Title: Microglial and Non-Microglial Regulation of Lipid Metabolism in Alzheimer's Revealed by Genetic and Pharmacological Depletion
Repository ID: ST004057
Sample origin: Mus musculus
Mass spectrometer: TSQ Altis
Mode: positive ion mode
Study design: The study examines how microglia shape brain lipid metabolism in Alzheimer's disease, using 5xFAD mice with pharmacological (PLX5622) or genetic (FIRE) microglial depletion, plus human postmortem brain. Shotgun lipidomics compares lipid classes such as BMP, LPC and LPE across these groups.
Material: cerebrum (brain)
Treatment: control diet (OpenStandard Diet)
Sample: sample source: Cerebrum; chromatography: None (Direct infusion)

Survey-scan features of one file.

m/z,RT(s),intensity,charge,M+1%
946.8,571,3.1e5,-,-
969.5,571,3.1e5,-,-
890.9,571,2.8e5,-,-
913.8,573,6.2e5,-,-
888.4,573,3.7e5,-,-
668.4,573,2.8e5,-,-
876.9,574,3.2e5,-,-
716.2,575,3.1e5,-,-
465.2,575,2.9e5,-,-
559.3,575,2.8e5,-,-
881.0,575,2.8e5,-,-
868.6,577,4.8e5,-,-
897.4,577,3.4e5,-,-
971.2,577,3.2e5,-,-
463.2,577,3.1e5,-,-
889.2,577,3.1e5,-,-
931.5,577,2.9e5,-,-
381.1,577,2.8e5,-,-
359.2,578,4.7e5,-,-
704.5,578,4.3e5,-,-
910.6,578,3.6e5,-,-
996.6,578,2.8e5,-,-
728.2,579,3.9e5,-,-
551.3,579,3.4e5,-,-
960.7,579,2.9e5,-,-
439.2,580,3.3e5,-,-
691.0,580,3.0e5,-,-
357.1,580,2.9e5,-,-
924.5,580,2.9e5,-,-
971.7,580,2.9e5,-,-
928.3,580,2.8e5,-,-
718.5,582,3.3e5,-,-
976.0,582,3.0e5,-,-
595.0,582,2.8e5,-,-
923.4,582,2.7e5,-,-
460.3,582,2.7e5,-,-
447.2,583,3.5e5,-,-
688.2,583,3.5e5,-,-
978.5,583,3.1e5,-,-
939.9,583,2.9e5,-,-
935.6,584,3.0e5,-,-
939.4,584,3.0e5,-,-
896.9,586,3.5e5,-,-
432.2,586,2.9e5,-,-
453.2,587,3.9e5,-,-
925.0,587,3.0e5,-,-
745.7,588,4.7e5,-,-
826.8,588,4.3e5,-,-
948.6,588,3.1e5,-,-
648.5,588,2.8e5,-,-
923.7,588,2.8e5,-,-
934.6,590,3.4e5,-,-
423.2,590,2.9e5,-,-
998.1,590,2.7e5,-,-
601.3,591,4.1e5,-,-
651.2,591,3.2e5,-,-
893.6,591,3.0e5,-,-
968.8,591,2.9e5,-,-
913.6,592,5.9e5,-,-
878.6,592,4.4e5,-,-
944.6,592,3.3e5,-,-
918.7,592,3.1e5,-,-
952.3,592,2.8e5,1,92
459.3,593,6.4e5,-,-
876.9,593,4.1e5,-,-
910.2,593,3.9e5,-,-
688.5,593,3.5e5,-,-
925.7,593,3.2e5,-,-
361.2,595,3.7e5,-,-
615.4,595,2.7e5,-,-
421.2,596,5.8e5,1,28
451.1,596,3.9e5,-,-
477.2,596,2.8e5,-,-
560.2,596,2.8e5,-,-
364.3,597,1.2e6,-,-
461.3,597,4.8e5,-,-
445.2,597,3.3e5,-,-
932.9,597,3.3e5,-,-
467.2,597,3.2e5,-,-
411.1,597,3.0e5,-,-
721.1,597,2.8e5,-,-
466.2,597,2.7e5,-,-
598.9,599,4.0e5,-,-
651.5,599,3.7e5,-,-
876.2,599,3.2e5,-,-
703.5,599,2.9e5,-,-
916.2,599,2.9e5,-,-
661.4,599,2.8e5,-,-
377.2,600,1.5e6,-,-
405.2,600,5.8e5,-,-
487.2,600,3.6e5,-,-
716.7,600,3.5e5,-,-
407.2,600,3.3e5,-,-
938.2,600,3.0e5,-,-
978.4,600,3.0e5,1,79
943.5,600,2.9e5,-,-
719.0,600,2.9e5,-,-
688.8,600,2.8e5,-,-
639.3,600,2.7e5,-,-
872.6,601,3.9e5,-,-
687.0,601,3.1e5,-,-
950.5,601,2.9e5,-,-
903.6,722,2.9e5,-,-
599.2,723,4.3e5,-,-
942.8,724,3.5e5,-,-
929.6,724,3.0e5,-,-
930.6,725,3.4e5,-,-
954.6,725,3.0e5,-,-
916.6,726,3.4e5,-,-
972.7,726,3.2e5,-,-
957.1,726,3.0e5,1,84
824.9,727,4.1e5,-,-
910.4,727,3.7e5,-,-
918.5,727,3.4e5,-,-
892.2,727,3.3e5,-,-
971.4,727,3.1e5,-,-
965.3,727,2.7e5,-,-
623.6,728,4.0e5,-,-
946.5,728,3.3e5,-,-
945.4,729,3.1e5,-,-
936.4,729,3.1e5,-,-
968.5,729,2.9e5,1,78
878.4,730,4.1e5,-,-
745.0,730,3.6e5,-,-
922.6,730,3.5e5,-,-
976.6,730,3.2e5,-,-
920.6,732,3.6e5,-,-
580.3,732,3.1e5,-,-
718.6,734,3.3e5,-,-
825.6,736,5.3e5,-,-
958.4,736,3.0e5,-,-
978.2,736,2.8e5,1,67
674.8,737,8.5e5,-,-
970.4,737,3.4e5,-,-
719.7,737,3.3e5,-,-
627.5,737,2.8e5,-,-
598.5,739,3.0e5,-,-
986.5,739,2.9e5,-,-
751.3,740,6.9e5,-,-
688.2,740,3.6e5,-,-
910.8,740,3.4e5,-,-
941.6,740,3.2e5,-,-
639.5,740,2.8e5,-,-
675.5,741,1.0e6,-,-
964.6,741,3.0e5,-,-
892.9,742,3.1e5,-,-
717.0,742,2.9e5,-,-
904.2,742,2.8e5,-,-
868.3,743,4.4e5,-,-
930.8,743,3.3e5,1,84
727.8,744,3.2e5,-,-
645.1,744,3.0e5,-,-
933.9,744,2.8e5,-,-
924.6,745,3.7e5,-,-
974.5,745,3.0e5,-,-
599.9,745,2.9e5,-,-
937.1,746,3.1e5,-,-
926.1,746,2.8e5,-,-
876.9,747,2.9e5,-,-
599.0,748,4.0e5,-,-
744.3,748,3.5e5,-,-
969.9,748,3.0e5,-,-
916.2,748,2.8e5,-,-
948.7,749,3.5e5,-,-
962.6,749,3.2e5,-,-
900.0,750,4.0e5,-,-
667.4,750,3.4e5,-,-
930.5,750,2.7e5,-,-
718.3,752,3.6e5,-,-
689.9,752,2.9e5,-,-
629.1,753,2.7e5,-,-
868.0,754,3.9e5,-,-
909.6,755,3.2e5,-,-
906.1,755,2.7e5,-,-
866.6,756,4.6e5,-,-
945.7,756,2.9e5,-,-
976.7,756,2.8e5,-,-
923.4,756,2.7e5,-,-
674.7,758,8.0e5,-,-
750.7,759,9.4e5,-,-
892.9,759,3.1e5,-,-
894.2,760,2.8e5,-,-
888.2,761,4.1e5,-,-
691.2,761,3.7e5,-,-
912.4,762,3.9e5,-,-
720.1,762,3.2e5,-,-
575.4,763,3.3e5,-,-
944.8,764,3.0e5,-,-
927.9,768,2.8e5,-,-
874.7,769,3.6e5,-,-
936.7,769,3.5e5,-,-
907.3,769,3.2e5,-,-
946.8,769,3.2e5,1,66
965.4,769,2.7e5,-,-
721.1,770,2.9e5,-,-
945.7,770,2.8e5,-,-
992.5,770,2.8e5,-,-
674.8,772,6.7e5,-,-
883.0,773,2.9e5,-,-
719.7,773,2.7e5,-,-
